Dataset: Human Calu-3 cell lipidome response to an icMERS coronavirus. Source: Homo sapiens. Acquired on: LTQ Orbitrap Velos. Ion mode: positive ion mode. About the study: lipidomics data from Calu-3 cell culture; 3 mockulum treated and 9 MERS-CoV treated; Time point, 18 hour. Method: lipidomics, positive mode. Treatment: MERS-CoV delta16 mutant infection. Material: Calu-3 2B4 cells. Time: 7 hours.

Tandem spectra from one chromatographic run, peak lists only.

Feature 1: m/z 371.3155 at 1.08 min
355.1377=91
353.3803=30
342.1913=3
327.2140=9
325.3466=6
316.1732=4
313.2694=16
311.1688=4
295.1306=6
283.2134=10
259.1531=100
242.1136=3
241.2123=24
235.1515=5
212.1771=6
209.0771=4
177.1267=4
147.0332=22
133.0676=4
128.9459=33

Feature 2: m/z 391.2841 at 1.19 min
365.1809=3
359.3707=2
347.0144=5
331.0748=4
293.2721=3
279.2250=80
263.1724=2
261.1797=16
166.9950=16
148.9525=100
113.0458=40

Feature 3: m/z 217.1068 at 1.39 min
199.2043=79
181.0535=19
176.8890=9
175.9356=9
173.0234=100
161.0192=6
159.0477=5
158.0525=29
157.0534=40
155.1462=45
147.1360=6
130.0295=8
129.1589=21
110.9759=17

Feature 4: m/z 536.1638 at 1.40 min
522.5939=6
465.0649=5
424.1764=6
423.8141=5
415.0358=39
379.8714=6
359.0270=7
344.9775=12
341.0183=11
326.9642=9
299.0616=64
281.0507=100
274.8236=5
255.7785=5
252.2166=5
237.0184=6
223.0636=8
221.0843=10
149.0447=38
147.0658=17
135.9386=6
128.9541=6

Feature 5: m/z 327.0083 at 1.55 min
309.2124=11
299.2479=5
294.9185=6
253.2216=2
250.9293=100
239.1854=6
228.9057=2
227.1268=7
215.1234=5
197.1724=4
183.0598=2
174.9353=10
169.1167=4
139.0633=2
99.1360=6

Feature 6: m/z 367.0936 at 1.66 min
349.9407=6
349.2873=37
340.1820=49
339.1247=10
335.3940=21
322.8472=17
321.2873=25
313.2069=8
309.0856=100
291.1263=8
255.3163=13
247.0834=4
227.0966=5
177.1344=19
116.9519=14
109.0375=14
98.9433=8
96.9942=7
81.0132=10

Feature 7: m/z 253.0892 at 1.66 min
237.0846=11
235.2673=100
217.2080=12
211.9012=12
211.0503=5
207.0945=12
194.9975=19
192.9443=9
179.2322=4
177.0939=9
171.1024=5
169.1027=12
150.9111=12
138.9402=7
137.1357=4
128.9069=4
119.1137=4

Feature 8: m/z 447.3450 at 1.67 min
432.1503=4
431.1456=100
429.8922=4
428.9610=20
421.1013=3
417.3486=5
411.9459=10
402.0104=9
390.0638=4
386.8384=6
344.9345=8
343.3199=3
310.0793=7
307.1692=26
299.1824=4
297.0966=3
289.1743=64
167.0194=5
149.0575=3
141.1175=33
139.0485=3
85.0550=14

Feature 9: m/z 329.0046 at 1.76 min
311.2517=36
302.8911=2
284.3395=2
268.9778=7
267.3205=5
255.1724=6
254.0318=3
252.9976=100
250.9547=79
227.1295=2
209.0911=14
187.1889=5
183.0844=5
176.9488=2
175.1145=15
111.9744=2

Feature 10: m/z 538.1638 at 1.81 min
521.1482=100
520.2017=13
505.0870=39
480.0426=2
479.0885=3
475.9130=3
417.1201=6
372.9360=4
370.2402=3
307.9351=2
302.0246=3
300.8856=8
298.1406=3
283.1127=8
281.9781=11
281.1463=8

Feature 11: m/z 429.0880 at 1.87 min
411.0392=20
387.7107=3
371.1824=6
366.7738=10
359.0792=35
342.1559=12
341.0683=62
324.0221=3
319.1031=100
288.0287=8
284.9641=8
271.2586=12
269.2149=3
257.0194=3
219.2593=3
187.1993=2
149.0881=6
129.9666=3
110.9444=3

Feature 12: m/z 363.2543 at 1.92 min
345.7302=12
345.0269=100
339.9972=9
338.0222=11
335.1922=10
299.1827=7
293.1331=27
277.1796=6
265.9350=6
265.3012=8
261.1960=12
255.0061=4
249.0420=7
247.2090=55
223.1203=7
149.1704=11
121.0392=11
109.0375=7
98.9954=10

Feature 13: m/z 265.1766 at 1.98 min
248.1050=3
229.1203=11
219.0029=3
207.2236=6
206.0465=100
177.0896=4
169.1054=13
167.2156=2
165.1849=4
163.2117=5
137.0909=5
134.9295=3
125.0277=6
123.0021=5
120.9972=3
108.9911=5
81.0446=4
59.0409=3

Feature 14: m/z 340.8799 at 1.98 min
325.2591=12
322.9214=100
313.1183=11
299.1061=9
297.1154=8
282.9905=13
281.1226=13
275.3042=23
266.9625=8
250.1422=5
241.0496=8
211.1953=6
208.9817=10
205.1036=18
163.9761=4

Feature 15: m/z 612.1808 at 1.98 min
594.0120=41
579.0715=6
567.8011=7
559.2559=21
552.0493=5
536.1862=36
414.3336=9
371.3386=8
357.1479=100
356.1709=35
355.1417=74
295.2083=4
291.7081=5
283.1963=17
281.1829=13
222.1124=5

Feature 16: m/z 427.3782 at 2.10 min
410.1105=4
409.1799=10
343.3266=2
342.0307=2
328.9722=7
315.3272=14
297.1383=3
296.2169=3
287.2694=31
269.1410=100
267.8614=2
253.0515=3
203.1073=10
185.1667=13
147.0647=3
141.1350=3
129.0290=17
110.9824=5
101.0298=2

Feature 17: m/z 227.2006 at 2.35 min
211.0590=8
209.1855=100
194.9654=11
169.0829=55
168.0815=18
166.0050=12
140.9587=3
85.0325=7

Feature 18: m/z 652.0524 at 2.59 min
643.6676=3
635.7103=13
635.0484=11
633.6266=9
628.7892=17
608.0662=15
556.4988=11
554.2563=14
536.4435=2
535.4333=8
521.7042=6
512.2064=3
510.7924=12
449.0699=100
409.9127=3
369.0189=23
295.9855=6
221.0528=4

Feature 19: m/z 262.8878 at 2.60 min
262.8877=19
164.9202=100
142.9383=40

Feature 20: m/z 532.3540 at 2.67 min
532.3543=6
487.2965=32
431.2338=87
375.1715=100
319.1089=4

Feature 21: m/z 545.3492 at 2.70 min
537.0894=100
535.8578=6
528.4820=15
527.5975=39
525.3585=24
519.5429=16
511.5218=19
502.9276=19
500.1565=11
489.2330=9
485.4381=9
482.5659=13
481.5302=7
447.3513=11
446.3828=8
439.3250=9
436.1472=6
423.3424=11
411.1167=10
403.3031=14
356.4308=8
347.0970=16

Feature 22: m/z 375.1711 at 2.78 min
375.1717=57
319.1088=100
263.0464=44

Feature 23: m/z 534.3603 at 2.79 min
534.3627=9
489.3029=48
488.2957=7
433.2405=100
432.2365=39
431.2325=6
399.2974=2
377.1782=86
376.1749=75
375.1708=14
319.1010=2
170.9577=3
123.8706=2
101.0558=2

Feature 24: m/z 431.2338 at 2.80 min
375.1716=70
319.1089=100
263.0464=39

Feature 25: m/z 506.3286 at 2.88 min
489.3022=30
433.2403=93
432.2372=26
387.1694=4
377.1778=100
376.1747=70
375.1677=10
354.1806=2
321.1156=6
320.1176=3
319.1038=3
302.3588=2
133.0854=4
123.0824=3
120.0500=2
118.9008=2
107.9501=2

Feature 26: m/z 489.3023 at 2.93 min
433.2401=12
432.2381=3
377.1777=100
376.1748=63
375.1715=11
321.1150=19
320.1119=22
319.1085=5
133.0857=2

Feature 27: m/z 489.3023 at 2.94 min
471.3476=2
433.2628=100
432.3075=32
431.3695=3
377.1693=15
376.1975=9

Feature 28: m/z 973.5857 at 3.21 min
487.3110=100
431.2249=70
375.1672=70
319.0582=16
262.9963=10

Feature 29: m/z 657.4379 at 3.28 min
639.4909=7
627.5994=5
602.3675=9
601.3516=100
600.3588=18
599.2297=7
597.3957=5
583.5495=12
575.1530=60
545.2327=23
531.3943=6
509.4336=5
493.0485=19
477.5080=6
411.1785=5
371.1282=6
367.3738=5
325.2958=5
323.2035=4
197.0787=3
175.1141=8
171.1159=28

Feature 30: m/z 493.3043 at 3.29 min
485.0439=8
476.3853=8
475.4518=22
450.2301=12
438.3738=19
437.3980=100
433.2878=22
419.2231=8
417.2613=7
411.1673=35
405.3286=18
393.7242=20
373.4041=16
372.1834=8
349.3533=12
345.1322=13
329.1818=9
291.3216=15
279.2664=9
273.3040=7
223.2598=12
217.0707=19

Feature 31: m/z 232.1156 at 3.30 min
232.1156=100
173.0808=30
144.1019=3

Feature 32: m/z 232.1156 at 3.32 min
215.1930=2
212.1848=5
205.1738=33
201.2184=6
174.1914=3
173.0923=100
157.0689=3

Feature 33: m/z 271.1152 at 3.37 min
271.1138=100
197.0784=84
183.0640=14
140.1435=25
137.0568=29
128.9535=99
125.0203=11
123.0412=26

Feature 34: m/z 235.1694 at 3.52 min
218.0809=21
217.2202=100
179.1433=45
171.2151=8
159.1400=18
147.1772=8
137.8391=10
133.1274=6
95.0780=41

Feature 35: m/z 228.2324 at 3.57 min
211.8526=15
211.1860=100
197.2445=24
196.2359=14
192.1540=90
187.1992=53
164.1002=27
160.0229=11
155.1341=25
123.0442=15
109.1193=49
104.1442=5
101.8891=25

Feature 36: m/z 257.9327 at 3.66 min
257.9324=100
251.7187=54
241.1317=61
186.2202=73
148.8678=62
101.0606=50

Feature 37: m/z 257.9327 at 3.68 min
241.0702=92
240.2332=100
226.1038=28
216.1436=20
213.9041=16
201.0533=60
186.1046=10
181.0396=13
178.9803=38
177.1848=12
170.0647=22
159.9452=32
156.1118=34
155.1021=10
144.0501=15
143.0114=13
141.1040=38
140.0553=77
139.0451=23
138.1765=35
137.0442=14
103.9686=26

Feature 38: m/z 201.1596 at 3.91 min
184.1186=19
183.2280=50
181.1472=4
173.1678=14
171.0795=92
168.1180=31
159.9360=5
157.1243=7
156.1112=52
153.1754=4
138.0460=78
125.0133=4
123.1206=14
114.9436=3
112.0490=3
111.0307=18
102.0882=15
100.0354=4
87.0626=4
73.9866=100
70.0206=3

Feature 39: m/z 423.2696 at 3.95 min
415.1258=100
406.2260=20
405.4028=48
391.2733=10
377.6935=16
365.2723=50
364.3544=12
363.2835=14
347.2870=16
345.7454=16
339.2325=14
335.4035=15
329.4003=16
295.1277=29
281.2050=10
229.1931=10
196.1078=14
170.1454=13
145.0636=10
136.0000=25
122.9522=25
97.0951=16

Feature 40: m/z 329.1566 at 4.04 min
312.2810=30
311.1566=15
284.2539=3
283.1797=3
271.2284=3
269.1163=12
255.0710=100
253.0026=17
250.9873=4
239.1015=5
237.1346=5
196.9922=55
195.0291=18
182.9507=36
181.0947=18
165.0758=4
138.9763=8
137.9613=3
136.9523=31
124.9786=3
122.9889=12
95.0335=4

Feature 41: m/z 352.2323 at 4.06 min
334.2231=89
306.2888=9
295.2190=5
289.1139=100
279.1953=6
278.1805=13
271.2216=4
255.0807=9
224.1889=5
179.0995=14
171.0226=5
155.0067=9
141.0780=12
139.0450=8
130.9073=21
123.0704=11
115.1271=7
112.9582=54
111.0170=17
101.0094=35
99.0435=26
97.0595=40

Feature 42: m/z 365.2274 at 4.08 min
348.1424=15
347.2979=100
330.2588=6
324.3591=7
321.3531=7
307.2514=21
302.2266=29
294.2276=18
291.3525=9
268.1753=11
263.1594=11
247.1020=11
237.0846=10
232.2735=27
226.1367=8
201.2081=7
199.0352=7
189.0878=7
179.1287=13
174.1302=66
170.0960=8
158.1950=11

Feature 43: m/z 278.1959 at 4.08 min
243.0546=15
228.2247=15
221.1150=17
201.0432=19
195.8520=13
192.1604=57
174.1481=36
129.0909=100

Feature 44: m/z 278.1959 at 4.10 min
261.1362=18
260.1810=37
243.1470=12
242.2200=3
233.2253=9
221.1420=4
220.1371=5
215.9855=3
215.0898=100
203.9636=17
181.0471=18
180.2308=4
174.1938=3
139.1042=4
138.0963=4
137.1191=16
129.1000=15
123.0297=6
115.0580=8
109.1399=7
101.0931=6
97.0734=7

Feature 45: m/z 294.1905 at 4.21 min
285.6897=5
277.2043=100
276.1749=82
259.1306=21
258.1413=4
250.1570=6
249.1403=9
236.0382=24
231.0448=39
220.1450=15
210.2111=5
196.0380=4
182.1307=4
181.1069=12
165.1283=4
140.9618=7
139.0988=5
123.0363=16
120.9805=8
101.0060=9
98.9607=5
97.0657=4

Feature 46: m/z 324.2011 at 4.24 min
307.1863=63
307.1578=100
267.1203=100
258.2696=57
193.0848=98
123.0399=61
109.8550=60
96.9520=61

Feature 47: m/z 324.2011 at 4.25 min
307.2012=87
306.0909=100
296.2278=5
289.2585=39
288.2520=25
279.2290=12
271.1924=15
267.1365=12
265.1858=7
264.2702=7
263.0915=11
252.2529=7
239.2059=8
236.1794=7
210.1112=12
207.0349=5
205.0930=14
193.2342=24
181.1640=5
170.1810=11
141.1656=6
129.1019=5

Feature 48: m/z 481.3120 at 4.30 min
473.4790=35
472.8484=100
472.0323=9
464.5529=26
463.3947=24
446.2158=5
423.3087=46
421.3802=6
405.3010=70
400.4403=5
387.3132=31
369.2882=13
353.0700=11
329.1349=7
295.2278=10
215.1031=13
157.0347=7
155.0879=10
140.9936=4
137.1169=8
125.0610=6
123.0090=8

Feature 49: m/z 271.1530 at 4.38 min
254.2316=5
253.1937=49
235.1469=5
225.1238=9
217.0503=9
211.0308=18
199.1175=7
197.0467=59
181.0410=6
171.0827=64
170.1954=11
165.0970=4
156.1807=4
153.0471=7
140.9701=34
138.9910=56
137.0504=17
123.0419=5
112.9775=100
108.9651=6
101.0554=17
97.1097=11

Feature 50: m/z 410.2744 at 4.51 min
393.3553=20
392.4143=91
365.1747=10
352.3542=9
347.1837=25
336.2431=18
329.2345=100
309.1629=12
295.2568=40
263.0958=11
195.0897=18
171.0848=20
165.0368=15
159.0885=12
157.0420=25
141.0450=15
123.0889=40
115.1066=14
113.0615=17
101.1106=13
99.0360=27
97.0163=27

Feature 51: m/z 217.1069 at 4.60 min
200.1479=36
199.1136=92
189.1262=5
185.1329=5
183.1606=2
175.0958=7
173.9615=4
172.9680=100
171.1667=3
170.1289=8
161.0771=20
159.0527=4
155.0583=38
128.0760=3
110.9689=9
86.9953=4
83.0436=3

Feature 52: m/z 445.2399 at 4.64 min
437.0798=5
429.1648=77
427.4311=5
415.1334=5
387.3087=6
385.2780=39
371.1972=100
367.2758=5
353.2474=5
327.2321=5
313.1882=41
311.2194=40
297.2242=11
255.1604=9
253.1107=43
239.1581=16
197.0411=6
195.0215=74
183.0979=7
181.0554=20
139.0102=4
137.0947=11

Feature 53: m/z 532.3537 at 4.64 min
532.3541=5
487.2965=28
431.2336=84
375.1715=100
319.1095=3

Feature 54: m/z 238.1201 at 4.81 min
221.1762=28
220.1975=14
203.1696=7
180.0536=29
179.0801=2
156.0379=100
98.0887=3

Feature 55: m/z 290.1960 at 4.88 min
274.2604=2
273.1624=100
272.1712=16
255.2409=21
245.1804=7
237.2077=7
227.1797=13
225.2673=3
218.1977=3
217.1647=3
216.1316=8
209.2039=2
191.1153=2
171.0770=16
170.1641=13
169.0622=6
167.0664=4
161.0557=2
149.0587=4
126.9911=5
123.0190=2
98.9227=3

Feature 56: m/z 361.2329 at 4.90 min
344.3126=13
343.2058=100
316.3529=30
315.7436=17
269.3347=32
268.0955=11
259.2061=18
252.1342=29
251.1780=25
250.2592=11
221.1849=13
203.1789=17
192.2205=14
176.0944=11
159.1111=11
145.1790=16
137.0255=11
132.9898=11
129.0526=21
127.9632=14
91.0744=10
74.9969=25

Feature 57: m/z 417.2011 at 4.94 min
400.1270=19
399.2862=87
387.2027=9
385.2739=29
359.2436=9
358.1908=22
354.2039=20
345.2677=11
335.2366=10
333.2128=15
332.2665=14
329.2425=100
320.2060=19
313.1739=18
293.2317=10
271.0343=13
269.1818=12
260.3292=16
255.1853=13
233.1400=14
142.9286=10
124.9055=9

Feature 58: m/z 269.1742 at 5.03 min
269.1709=100
251.1985=7
251.1638=15
251.1251=7
233.1534=13
209.1534=44
205.1588=9
195.0992=6
191.1433=7
181.1581=8
167.1069=6
165.1636=27
163.1478=12
153.0908=6
151.1484=6
140.1429=5
139.0756=7
128.9533=11
123.1168=19
109.1010=16
105.0331=12
95.0851=10

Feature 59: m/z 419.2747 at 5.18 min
410.7815=11
402.2994=35
401.4338=74
387.4176=14
384.3390=19
374.1741=100
363.2672=52
361.2822=19
359.1327=13
345.2768=44
334.3029=51
331.2788=11
325.3951=24
320.3179=37
307.2988=10
293.3626=13
289.3225=11
277.2000=12
275.1992=34
216.1397=20
153.0749=12
127.0646=26

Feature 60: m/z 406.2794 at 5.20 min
389.2888=5
388.3442=9
361.2538=16
360.1791=2
348.2702=2
343.1355=27
342.2067=3
325.2195=22
322.1567=3
321.1281=3
309.2834=5
305.0381=8
304.1868=100
282.1689=2
225.0774=5
207.0662=3
157.0802=2
155.1380=2
123.0260=5
113.0460=2
97.0719=2
